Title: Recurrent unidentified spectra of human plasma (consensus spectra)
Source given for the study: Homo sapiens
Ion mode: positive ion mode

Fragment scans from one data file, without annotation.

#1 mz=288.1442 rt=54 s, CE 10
288.1441	100
270.1347	1
269.2262	1
264.9858	1
246.0179	1
229.0704	2
224.0367	1
203.1792	1
176.0658	2
175.1481	1
175.1076	2
172.0715	1
135.1168	1
132.1017	2
127.0388	1
126.0217	1
98.9190	1
85.0284	1

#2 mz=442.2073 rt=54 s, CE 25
442.2068	18
319.1542	2
318.0048	3
313.1248	6
310.9754	2
271.0277	7
266.1752	10
253.0172	14
234.9815	46
233.9736	4
231.0353	3
176.0659	17
132.1021	7
89.0599	2
86.0966	3
58.0654	100

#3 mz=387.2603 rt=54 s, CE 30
387.2596	100
368.3396	7
303.0248	9
285.0144	32
261.0395	8
261.0144	6
234.9814	11
215.1390	90
199.1441	15
197.1286	34
176.0659	40
175.1191	9
172.0967	8
154.0863	55
132.1020	19
110.0683	9
109.0649	26
98.0684	11
97.0650	29
95.0857	8
86.0966	30
72.0809	6

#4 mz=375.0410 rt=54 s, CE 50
261.0141	100
243.0036	91
236.0188	6
224.9930	12
218.0084	27
217.0247	10
199.9979	15
199.0138	4
174.0186	14
156.0081	5
154.0863	15
128.9969	5
87.9771	13
86.0966	31
84.0809	8
82.9449	5
80.9479	11
74.9754	5
72.0810	14
70.0652	5
69.0699	4
56.9650	19

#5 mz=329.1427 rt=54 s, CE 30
283.2629	6
226.0446	8
177.0686	4
176.0652	100
176.0291	2
90.0905	3
86.0956	3
72.0798	10

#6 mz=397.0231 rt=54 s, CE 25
284.9295	2
228.9944	13
226.0446	2
212.9996	18
185.9887	7
177.0691	4
176.0658	100
132.1019	12
117.9875	5
87.9771	18
86.0965	19

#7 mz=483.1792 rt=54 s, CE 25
352.1254	7
352.0853	7
351.1228	23
309.0981	7
308.0949	65
303.9356	4
291.0684	24
272.1182	12
262.0896	8
262.0294	11
255.0917	7
248.0137	16
240.0085	6
227.0486	8
226.1128	17
226.0451	52
221.9980	6
177.0693	5
176.0658	57
133.1054	5
132.1020	85
86.0965	100

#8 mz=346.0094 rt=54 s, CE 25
302.0197	40
265.9960	7
259.0337	7
258.0298	100
243.0328	21
243.0063	17
231.9992	7
230.0349	15
229.9982	9
217.0272	20
214.0403	16
212.0243	9
192.0065	33
186.0450	26
186.0086	11
176.0659	74
124.8971	14
112.0995	92
87.9769	16
82.9449	30
80.9478	73
70.0649	11

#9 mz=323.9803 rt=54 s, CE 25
300.0728	9
288.0026	10
264.9878	42
244.0136	100
239.0086	21
236.0216	11
222.0059	8
220.9767	31
218.0342	63
216.0186	39
207.9898	17
200.0236	67
196.9740	9
192.9790	11
192.0801	33
172.0285	26
171.9921	49
146.0127	17
102.0538	9
82.9437	13
80.9467	50
58.0639	17

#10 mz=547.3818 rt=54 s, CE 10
547.5268	3
547.3817	100
546.5256	6

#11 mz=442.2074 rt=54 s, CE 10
442.2067	100
315.1800	2
311.1701	1
310.9762	1
266.1750	1
234.9816	1
176.0660	1
132.1021	3
58.0654	4

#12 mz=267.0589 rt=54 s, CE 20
267.0588	100
261.0144	1
256.0493	1
248.0921	1
244.0052	1
243.0040	1
225.9939	1
194.0766	1
180.8974	1
137.0456	2
136.0616	1
132.1017	1
109.1010	1
95.0853	1
86.0963	2
81.0697	1
80.9477	1
57.0697	1
